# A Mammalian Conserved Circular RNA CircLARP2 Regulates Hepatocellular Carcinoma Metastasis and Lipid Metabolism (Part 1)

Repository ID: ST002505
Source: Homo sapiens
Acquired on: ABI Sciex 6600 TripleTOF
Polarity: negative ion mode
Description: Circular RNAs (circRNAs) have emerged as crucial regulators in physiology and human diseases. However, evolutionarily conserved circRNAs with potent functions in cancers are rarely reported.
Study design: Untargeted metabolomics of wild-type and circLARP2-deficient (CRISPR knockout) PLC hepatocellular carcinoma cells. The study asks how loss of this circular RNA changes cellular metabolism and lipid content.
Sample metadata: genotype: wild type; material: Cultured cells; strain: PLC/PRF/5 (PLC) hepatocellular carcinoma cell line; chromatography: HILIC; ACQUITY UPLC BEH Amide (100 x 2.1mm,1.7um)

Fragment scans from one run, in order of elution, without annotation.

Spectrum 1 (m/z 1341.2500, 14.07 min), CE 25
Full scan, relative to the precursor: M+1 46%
m/z|I
647.6206|1000
646.6192|948
115.9379|135
347.0690|129
374.6687|115
365.0956|114
115.9053|110
94.0377|109
128.0141|104

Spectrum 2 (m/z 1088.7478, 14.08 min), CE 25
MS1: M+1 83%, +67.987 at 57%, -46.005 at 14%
m/z|I
112.9850|1000
974.7595|173
301.9073|61
89.0237|56
179.0572|41
310.7318|39
161.0451|37
686.4998|35
642.3359|34
102.0233|30

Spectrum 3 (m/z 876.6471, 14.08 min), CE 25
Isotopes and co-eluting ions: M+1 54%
m/z|I
303.2340|1000
393.3751|360
876.6569|206
590.4211|61
301.9014|57
259.2444|49
799.6674|44
241.2194|43
329.2472|43
140.0118|41
305.2500|38
216.2443|33
269.2524|32
558.7399|31
870.8428|31
534.6540|30
734.7335|29
731.7903|28
154.1350|25

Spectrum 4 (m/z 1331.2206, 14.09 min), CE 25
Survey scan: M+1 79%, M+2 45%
m/z|I
301.9074|1000
647.2990|608
356.3342|570
170.1048|560
218.0285|508
218.8662|503

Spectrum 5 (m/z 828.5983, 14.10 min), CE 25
m/z|I
281.2496|1000
282.2529|812
112.9850|460
253.2190|380
283.2576|292
366.3482|237
367.3545|211
365.3438|199
255.2357|116
301.9497|99
364.3342|84
317.9472|77
465.1926|70
407.3832|69

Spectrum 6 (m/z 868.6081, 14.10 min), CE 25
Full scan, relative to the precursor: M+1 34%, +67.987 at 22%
m/z|I
281.2495|1000
800.6203|459
339.3274|294
337.3134|212
305.2494|87
253.2186|83
283.2645|52
536.3773|45
858.9515|36
250.8316|35
203.9885|32
422.4322|30
84.9915|29
210.2556|29
479.8966|28
152.0452|28

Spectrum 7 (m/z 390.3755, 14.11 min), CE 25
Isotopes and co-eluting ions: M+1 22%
m/z|I
390.3757|1000
301.9466|53
111.0376|23
152.8428|22
82.9070|20

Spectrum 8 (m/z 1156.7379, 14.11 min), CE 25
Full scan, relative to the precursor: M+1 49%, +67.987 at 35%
m/z|I
112.9850|1000
974.7552|237
180.9734|141
588.9608|135
590.2388|118
116.8771|117
104.0806|115
101.9118|102

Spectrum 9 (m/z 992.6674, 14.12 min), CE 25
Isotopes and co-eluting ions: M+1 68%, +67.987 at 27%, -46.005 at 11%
m/z|I
112.9849|1000
180.9723|99
832.6552|57
613.7509|20
297.3068|19
772.2685|18
553.1082|17

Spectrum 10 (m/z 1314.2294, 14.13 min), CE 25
m/z|I
646.6194|1000
620.6062|913
1274.7938|377
144.1313|334
966.2822|309
410.2785|302
142.1170|279

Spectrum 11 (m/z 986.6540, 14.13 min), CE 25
m/z|I
174.9560|1000
146.9606|405
89.0237|386
101.0237|333
303.2341|306
113.0238|201
119.0347|156
179.0566|150
662.6477|140
850.6366|118
161.0456|106
894.6448|99
824.7076|97
367.3609|93
131.0343|69
118.9663|66
143.0347|66
796.8580|57
368.1404|56
272.0334|55
190.7865|50
344.6541|50

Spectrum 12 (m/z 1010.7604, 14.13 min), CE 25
m/z|I
327.2346|1000
1010.7552|766
112.9851|603
283.2451|511
974.7512|251
700.5253|194
78.9582|159
89.0239|141
77.9870|139
688.3165|126
176.9226|116
192.2268|112

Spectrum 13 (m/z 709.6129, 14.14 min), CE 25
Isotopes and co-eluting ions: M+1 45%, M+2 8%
m/z|I
301.9035|1000
87.0078|747
406.8528|516
633.4025|500
263.2446|493
313.1900|413

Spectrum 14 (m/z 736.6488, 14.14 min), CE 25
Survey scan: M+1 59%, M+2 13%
m/z|I
89.0236|1000
112.9847|123
690.5668|39
358.8482|24
427.1940|23
313.2720|22

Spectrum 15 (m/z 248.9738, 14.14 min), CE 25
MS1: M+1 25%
m/z|I
248.9740|1000
112.9849|205
176.1701|5

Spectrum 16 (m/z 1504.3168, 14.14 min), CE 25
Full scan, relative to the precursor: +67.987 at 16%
m/z|I
810.6828|1000
648.6327|611
101.0238|285
864.5501|227
89.0237|204
392.3985|174
1063.7893|167
515.9854|162
175.4156|159
352.0143|156
313.1856|150
79.0044|147
82.1800|146
91.3435|144
174.2502|141
177.0564|137

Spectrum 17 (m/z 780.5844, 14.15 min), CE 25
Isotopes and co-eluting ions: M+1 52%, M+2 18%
m/z|I
115.9200|1000
158.9753|833
100.9328|155
382.7027|50
378.8236|48

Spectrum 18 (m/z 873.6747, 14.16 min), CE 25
m/z|I
813.6887|1000
168.0429|195
78.9582|60
786.6115|16
152.9948|15
366.3475|11
365.3436|11
367.3604|11
122.9844|10
368.3642|10

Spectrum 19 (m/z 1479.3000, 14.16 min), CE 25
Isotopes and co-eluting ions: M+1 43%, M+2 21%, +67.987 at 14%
m/z|I
811.6865|1000
810.6899|799
101.0235|530
301.9484|500
648.6346|498
89.0238|483
649.6360|408
119.0339|343
1124.6798|306
171.9733|299
322.8302|282
489.0654|282
317.7559|282
185.8714|278
233.8868|263
274.1460|234
98.1003|218
81.8785|212

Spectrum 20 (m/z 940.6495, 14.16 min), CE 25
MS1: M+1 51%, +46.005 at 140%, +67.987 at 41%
m/z|I
894.6380|1000
128.9590|816
202.9872|501
118.9654|480
279.2347|208
129.0557|207
126.9048|187
128.0347|180
142.9664|146
281.2490|115
880.6891|104
112.9850|97
236.1054|89
484.2730|86
848.6400|81
220.0526|72

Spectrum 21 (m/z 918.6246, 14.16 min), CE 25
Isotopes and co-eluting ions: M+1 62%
m/z|I
303.2339|1000
850.6371|356
367.3599|347
872.6071|85
564.4091|71
259.2436|61
515.8541|47
140.0125|45
180.0234|43
301.9517|37
184.9256|36
863.4219|35
623.2567|33
284.2381|30
106.0359|27

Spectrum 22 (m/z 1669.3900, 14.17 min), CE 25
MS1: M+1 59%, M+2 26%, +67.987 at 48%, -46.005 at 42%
m/z|I
811.6889|1000
810.6866|930
648.6313|564
89.0236|498
649.6357|406
101.0237|342
119.0345|279
113.0237|178
179.0561|144
161.0448|51
143.0345|51
367.3580|48
131.0343|46
149.0455|40
85.0287|37
649.5154|36
600.6117|36
87.0078|36
236.0732|28
393.4021|27
1213.6559|27
282.9727|24

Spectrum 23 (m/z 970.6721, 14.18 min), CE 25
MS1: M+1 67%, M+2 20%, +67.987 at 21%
m/z|I
115.9201|1000
158.9752|952
100.9329|191
832.6592|70
99.9257|53
768.0232|42
252.3038|37

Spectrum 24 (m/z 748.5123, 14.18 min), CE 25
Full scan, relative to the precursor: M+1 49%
m/z|I
126.9045|1000
112.9848|34
581.9921|29
728.0061|27

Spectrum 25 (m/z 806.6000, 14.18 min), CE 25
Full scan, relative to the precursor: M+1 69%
m/z|I
115.9200|1000
158.9751|723
281.2491|160
373.0067|119
256.2381|115
255.2367|110
552.3990|110
304.1290|109
144.1901|107
735.6301|105
111.9699|89

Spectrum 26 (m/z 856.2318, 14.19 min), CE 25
m/z|I
648.6323|1000
810.6862|872
89.0236|721
101.0236|451
119.0342|436
113.0240|286
179.0563|193
392.3912|96
143.0344|94
367.3606|91
161.0457|83
131.0343|50
85.0288|47
408.3850|38
263.2397|32
618.6226|27
366.3806|25
237.2237|25
135.1104|23
149.0455|23
592.0854|23
95.0129|22

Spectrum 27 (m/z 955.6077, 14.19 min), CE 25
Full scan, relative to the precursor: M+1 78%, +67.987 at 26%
m/z|I
909.6039|1000
863.6035|518
955.6082|382
112.9855|292
865.6182|219
213.9580|177
171.9472|159
231.9684|145
201.9582|120
675.7753|110
203.9729|104
447.6737|104
122.9388|102
91.0992|94

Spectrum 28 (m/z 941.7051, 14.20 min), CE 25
m/z|I
112.9850|1000
895.6436|260
128.9593|212
118.9657|150
202.9879|139
129.9755|103
129.0554|94
813.6970|81
126.9046|38
351.2115|35
696.7707|33

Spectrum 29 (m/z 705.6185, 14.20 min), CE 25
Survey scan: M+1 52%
m/z|I
84.0083|1000
620.5973|340
82.9531|233

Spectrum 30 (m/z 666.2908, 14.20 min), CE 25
m/z|I
620.6006|1000
364.3598|167
590.5855|83
237.2233|56
263.2390|55
392.3904|36
338.3427|29
233.9921|28
588.5768|28
339.3275|27
309.1728|26
321.3170|25
435.9008|25
371.9896|25
85.8787|21
